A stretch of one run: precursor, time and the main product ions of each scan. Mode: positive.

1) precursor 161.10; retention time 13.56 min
data <- data.frame(mz = c(91.0530, 104.0509, 133.1012, 146.0784, 161.0981),
  intensity = c(182, 324, 367, 999, 242))

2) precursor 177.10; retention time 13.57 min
data <- data.frame(mz = c(59.9311, 77.0363, 91.0558, 94.8990, 107.0833, 119.0849, 131.0831, 135.9248, 135.9358, 149.0231, 149.0373, 149.0934),
  intensity = c(152, 115, 344, 485, 135, 71, 150, 771, 229, 999, 240, 320))

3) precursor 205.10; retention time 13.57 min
data <- data.frame(mz = c(93.0702, 95.0862, 119.0842, 123.0814, 128.0665, 135.1183, 159.9821, 187.1527),
  intensity = c(76, 45, 67, 999, 52, 90, 59, 63))

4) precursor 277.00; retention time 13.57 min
data <- data.frame(mz = c(57.0704, 57.0799, 79.0538, 133.0979, 147.0439, 165.0555, 190.0729, 203.0999, 221.1182, 259.1765),
  intensity = c(181, 41, 80, 41, 910, 999, 74, 179, 457, 43))

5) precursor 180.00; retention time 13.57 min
data <- data.frame(mz = c(108.0781),
  intensity = c(999))

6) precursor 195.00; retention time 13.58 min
data <- data.frame(mz = c(65.0419, 77.0373, 93.0327, 95.0491, 121.0283, 123.0817, 149.0581, 167.0688, 177.1508),
  intensity = c(56, 501, 120, 602, 582, 64, 425, 999, 71))

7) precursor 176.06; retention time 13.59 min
data <- data.frame(mz = c(161.1114),
  intensity = c(999))

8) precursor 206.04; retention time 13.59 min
data <- data.frame(mz = c(73.0231, 124.0852, 132.0495),
  intensity = c(255, 999, 687))

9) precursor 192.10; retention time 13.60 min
data <- data.frame(mz = c(73.0285, 81.0661),
  intensity = c(999, 263))

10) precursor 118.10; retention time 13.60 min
data <- data.frame(mz = c(55.9345, 57.9328, 58.0646, 59.0726, 59.9297, 61.9281, 72.9381, 76.9324),
  intensity = c(70, 48, 999, 260, 261, 133, 134, 296))

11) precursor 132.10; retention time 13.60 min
data <- data.frame(mz = c(61.9261, 62.9275, 63.9269, 90.9032, 103.9541),
  intensity = c(189, 999, 82, 147, 336))

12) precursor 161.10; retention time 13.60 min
data <- data.frame(mz = c(55.9354, 105.0668, 119.0849, 133.0619, 133.0978, 146.0795, 146.0906, 161.1031),
  intensity = c(185, 761, 675, 285, 999, 449, 299, 942))

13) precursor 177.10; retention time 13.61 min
data <- data.frame(mz = c(56.9648, 57.9371, 65.0384, 73.0454, 75.0250, 77.0363, 94.8957, 101.0582, 114.9518, 121.0257, 130.9844, 133.0147, 135.9251, 149.0218, 149.0432, 172.9377, 174.9137),
  intensity = c(261, 54, 124, 111, 184, 62, 322, 71, 642, 78, 202, 54, 344, 999, 58, 233, 94))

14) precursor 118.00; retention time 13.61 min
data <- data.frame(mz = c(57.9346, 58.0645, 59.0728, 59.9314, 61.9262, 72.9405, 76.9352),
  intensity = c(182, 999, 408, 116, 236, 51, 293))

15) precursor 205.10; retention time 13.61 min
data <- data.frame(mz = c(91.0562, 123.0789, 149.0225),
  intensity = c(136, 999, 263))

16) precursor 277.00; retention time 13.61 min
data <- data.frame(mz = c(74.9963, 91.0562, 96.9400, 147.0451, 157.0471, 165.0481, 165.0646, 221.1099),
  intensity = c(54, 239, 123, 999, 314, 161, 483, 559))

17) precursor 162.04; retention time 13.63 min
data <- data.frame(mz = c(57.9348, 70.0645, 73.0281, 89.0412, 116.0686, 120.9482, 126.9642, 134.0718, 144.0625, 146.0941, 147.1064),
  intensity = c(166, 243, 999, 82, 706, 96, 196, 134, 70, 351, 141))

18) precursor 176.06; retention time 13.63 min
data <- data.frame(mz = c(92.9014, 120.0943, 130.0427),
  intensity = c(241, 411, 999))

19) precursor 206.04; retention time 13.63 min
data <- data.frame(mz = c(69.0700, 123.0842, 124.0779, 124.0872, 148.0824),
  intensity = c(280, 995, 999, 250, 136))

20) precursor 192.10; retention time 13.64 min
data <- data.frame(mz = c(73.0286),
  intensity = c(999))

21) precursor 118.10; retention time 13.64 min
data <- data.frame(mz = c(55.9369, 56.0532, 57.9345, 58.0653, 59.0702, 59.0773, 59.9311, 61.9267, 72.9355, 76.9324, 89.9344),
  intensity = c(93, 140, 48, 999, 246, 72, 157, 147, 189, 308, 89))

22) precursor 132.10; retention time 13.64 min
data <- data.frame(mz = c(61.9297, 62.9294, 72.9321, 90.9023, 103.9543),
  intensity = c(43, 999, 62, 362, 443))

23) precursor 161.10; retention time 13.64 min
data <- data.frame(mz = c(91.0556, 103.0504, 105.0691, 133.0669, 145.0714, 146.0792, 146.0849),
  intensity = c(225, 80, 81, 182, 284, 999, 190))

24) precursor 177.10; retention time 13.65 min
data <- data.frame(mz = c(75.0239, 91.0563, 94.8972, 114.9521, 117.9378, 121.0281, 121.0980, 135.9316, 149.0165, 149.0258, 149.1002),
  intensity = c(217, 120, 428, 404, 136, 138, 138, 999, 153, 739, 307))

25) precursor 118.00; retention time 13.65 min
data <- data.frame(mz = c(55.9328, 57.9336, 58.0650, 59.0717, 59.9272, 61.9268, 72.9381, 76.9334, 89.9382),
  intensity = c(127, 120, 999, 348, 274, 227, 302, 347, 99))

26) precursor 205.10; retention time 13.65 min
data <- data.frame(mz = c(55.0532, 67.0519, 121.0933, 123.0801, 149.0254),
  intensity = c(42, 66, 105, 999, 70))

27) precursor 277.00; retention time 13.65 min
data <- data.frame(mz = c(91.0550, 105.0676, 147.0408, 172.1137, 207.0343, 221.1190),
  intensity = c(561, 86, 407, 330, 483, 999))

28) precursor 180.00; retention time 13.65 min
data <- data.frame(mz = c(134.1012),
  intensity = c(999))

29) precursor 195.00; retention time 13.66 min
data <- data.frame(mz = c(51.0238, 65.0380, 77.0391, 89.0578, 93.0326, 95.0478, 121.0277, 123.0787, 139.0406, 149.0570, 163.0761, 167.0692),
  intensity = c(74, 138, 396, 53, 131, 735, 623, 94, 121, 307, 43, 999))

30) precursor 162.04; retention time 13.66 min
data <- data.frame(mz = c(57.9402, 58.9437, 70.0640, 72.0462, 73.0282, 98.9597, 116.0718, 146.1047),
  intensity = c(82, 41, 249, 69, 999, 81, 770, 131))

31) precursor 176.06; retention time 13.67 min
data <- data.frame(mz = c(77.0420, 93.8948, 146.0961, 160.1020, 160.1190),
  intensity = c(173, 765, 477, 749, 999))

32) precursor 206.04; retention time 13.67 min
data <- data.frame(mz = c(73.0295, 79.0578, 123.0826, 124.0814),
  intensity = c(117, 81, 457, 999))

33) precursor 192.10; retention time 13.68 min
data <- data.frame(mz = c(91.0539),
  intensity = c(999))

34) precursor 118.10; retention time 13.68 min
data <- data.frame(mz = c(58.0652, 59.0713, 59.9307, 61.9281, 71.9270, 72.9347, 76.9332, 98.9604),
  intensity = c(999, 245, 352, 41, 111, 460, 196, 52))

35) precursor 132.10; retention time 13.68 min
data <- data.frame(mz = c(61.9265, 62.9288, 90.9055, 102.9581, 103.9548),
  intensity = c(77, 999, 342, 116, 452))

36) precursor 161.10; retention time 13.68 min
data <- data.frame(mz = c(72.9379, 91.0560, 105.0720, 115.0496, 117.0644, 119.0844, 133.0697, 143.0818, 146.0863, 161.0984),
  intensity = c(202, 676, 121, 633, 341, 172, 726, 377, 285, 999))

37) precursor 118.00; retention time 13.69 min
data <- data.frame(mz = c(58.0654, 59.0741, 59.9301, 61.9265, 68.9419, 72.9386, 76.9344),
  intensity = c(999, 280, 226, 115, 97, 331, 154))

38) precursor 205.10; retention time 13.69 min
data <- data.frame(mz = c(123.0814, 149.0200),
  intensity = c(999, 47))

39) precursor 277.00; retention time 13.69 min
data <- data.frame(mz = c(77.0383, 147.0394, 175.0784, 175.1568, 195.1167, 221.1169, 231.0859, 235.8761),
  intensity = c(144, 996, 217, 652, 459, 977, 999, 505))

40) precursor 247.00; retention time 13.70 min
data <- data.frame(mz = c(124.0876, 165.0884, 201.0935, 218.8920),
  intensity = c(236, 999, 100, 209))

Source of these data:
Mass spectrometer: ABI Sciex 5600 TripleTOF
Run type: standard
Sample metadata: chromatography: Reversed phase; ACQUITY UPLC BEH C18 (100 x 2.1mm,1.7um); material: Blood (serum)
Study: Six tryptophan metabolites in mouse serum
